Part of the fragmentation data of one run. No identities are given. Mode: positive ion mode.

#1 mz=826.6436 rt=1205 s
{"MZ": [184.1249, 464.3772, 641.6136, 767.4483, 768.6202, 797.3974, 806.0014, 808.6237, 809.6350, 818.6035],
 "RelativeIntensity": [210, 144, 182, 857, 1000, 130, 95, 137, 116, 117]}

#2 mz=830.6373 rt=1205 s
{"MZ": [184.0490, 504.3965, 647.5010, 770.7122, 771.5875, 772.7133, 790.6801, 791.7338, 794.6299, 812.6374],
 "RelativeIntensity": [136, 42, 124, 85, 1000, 300, 62, 47, 65, 48]}

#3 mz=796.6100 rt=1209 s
{"MZ": [184.0594, 185.0289, 736.5347],
 "RelativeIntensity": [1000, 151, 135]}

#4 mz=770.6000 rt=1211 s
{"MZ": [184.0688, 185.0457, 186.0555],
 "RelativeIntensity": [1000, 193, 57]}

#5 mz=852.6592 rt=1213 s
{"MZ": [669.6765, 711.8983, 734.8346, 735.6605, 765.6762, 792.6603, 793.6863, 794.7059, 834.8199, 835.8297],
 "RelativeIntensity": [259, 96, 168, 529, 96, 173, 895, 1000, 203, 125]}

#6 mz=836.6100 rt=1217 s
{"MZ": [184.0605, 185.0494, 186.0473],
 "RelativeIntensity": [1000, 208, 54]}

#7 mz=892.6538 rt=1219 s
{"MZ": [761.6680, 833.6937, 834.6458],
 "RelativeIntensity": [161, 60, 1000]}

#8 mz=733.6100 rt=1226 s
{"MZ": [184.0489, 185.0778, 186.0521, 715.7441],
 "RelativeIntensity": [1000, 284, 140, 188]}

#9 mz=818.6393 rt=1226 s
{"MZ": [184.0235, 675.3766, 676.3172, 689.9949, 759.5619, 760.6390],
 "RelativeIntensity": [159, 47, 60, 55, 148, 1000]}

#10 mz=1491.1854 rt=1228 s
{"MZ": [731.6052, 760.6136, 774.6798, 943.6398],
 "RelativeIntensity": [494, 649, 76, 1000]}

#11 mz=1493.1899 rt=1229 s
{"MZ": [731.6467, 732.6929, 733.6815, 760.7074, 761.6919, 762.7015, 775.7939, 943.8047, 944.8026, 945.7770],
 "RelativeIntensity": [302, 502, 260, 374, 662, 306, 95, 422, 1000, 680]}

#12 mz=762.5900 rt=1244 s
{"MZ": [184.0577, 185.0788, 186.1388, 378.2778],
 "RelativeIntensity": [1000, 271, 103, 101]}

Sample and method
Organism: Homo sapiens
MS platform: LTQ Velos ETD
Material: blood plasma
Clinical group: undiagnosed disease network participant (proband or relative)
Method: LC-MS/MS lipidomics, positive mode
Data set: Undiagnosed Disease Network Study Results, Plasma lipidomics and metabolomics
